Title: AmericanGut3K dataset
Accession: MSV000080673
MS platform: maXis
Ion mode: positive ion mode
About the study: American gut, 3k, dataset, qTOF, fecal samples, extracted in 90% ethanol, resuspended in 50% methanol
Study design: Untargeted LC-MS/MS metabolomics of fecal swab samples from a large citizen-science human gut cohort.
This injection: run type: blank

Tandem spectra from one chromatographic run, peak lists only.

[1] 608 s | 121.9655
Abundant: m/z 121.9660
Less abundant: m/z 108.9420

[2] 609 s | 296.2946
Abundant: m/z 158.9633	90.9766
Less abundant: m/z 296.2940	229.0088	226.9518
Low abundance: m/z 254.2846	237.2627	230.9932	220.9877	174.1020	168.0398	162.9969	108.0659	91.9779

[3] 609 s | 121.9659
Abundant: m/z 122.0956	122.0685	121.9679
Less abundant: m/z 120.8114

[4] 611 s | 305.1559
Abundant: m/z 305.1551
Less abundant: m/z 303.1424	190.0220	91.0566
Low abundance: m/z 259.0188	258.0090	212.2351	171.9915	170.0363	168.0411	155.9683	151.0112	147.0385	147.0142	127.1139	104.0060	96.0456	87.9762

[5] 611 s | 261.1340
Abundant: m/z 261.1300
Less abundant: m/z 90.9768
Low abundance: m/z 244.1681	203.1288	199.1894	195.0569	177.0766	175.0340	163.1023	158.9658	126.0288	102.0901

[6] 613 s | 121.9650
Abundant: m/z 121.9660
Less abundant: m/z 81.0430

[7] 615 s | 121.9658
Abundant: m/z 122.0973	121.9668
Less abundant: m/z 122.2038	121.0773

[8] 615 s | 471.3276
Abundant: m/z 471.3297
Low abundance: m/z 469.1210	467.5569	346.0335	304.0670	302.9599	298.1242	291.0261	264.0791	249.9659	223.9376	213.0556	208.1375	202.0985	170.0317	158.9656	151.0141	96.9225

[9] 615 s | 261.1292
Abundant: m/z 261.1296
Less abundant: m/z 90.9767
Low abundance: m/z 216.1143	216.0381	213.1090	201.1349	179.1040	178.1673	177.0714	164.1186	133.9818	125.0331	121.0727	90.9618

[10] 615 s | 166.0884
Abundant: m/z 124.0865
Low abundance: m/z 148.0868	135.0893	125.0812	123.0878	111.0635	84.0817	83.0605	81.0704

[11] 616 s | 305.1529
Abundant: m/z 305.1558
Less abundant: m/z 190.0165	168.0359	155.9613
Low abundance: m/z 303.1204	260.0044	246.9687	237.0650	212.2338	193.0367	190.0805	170.0282	151.0118	150.9757	147.0132	113.0556	91.0508	87.9793

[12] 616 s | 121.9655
Abundant: m/z 122.0960	121.9703
Less abundant: m/z 122.0676	122.0478
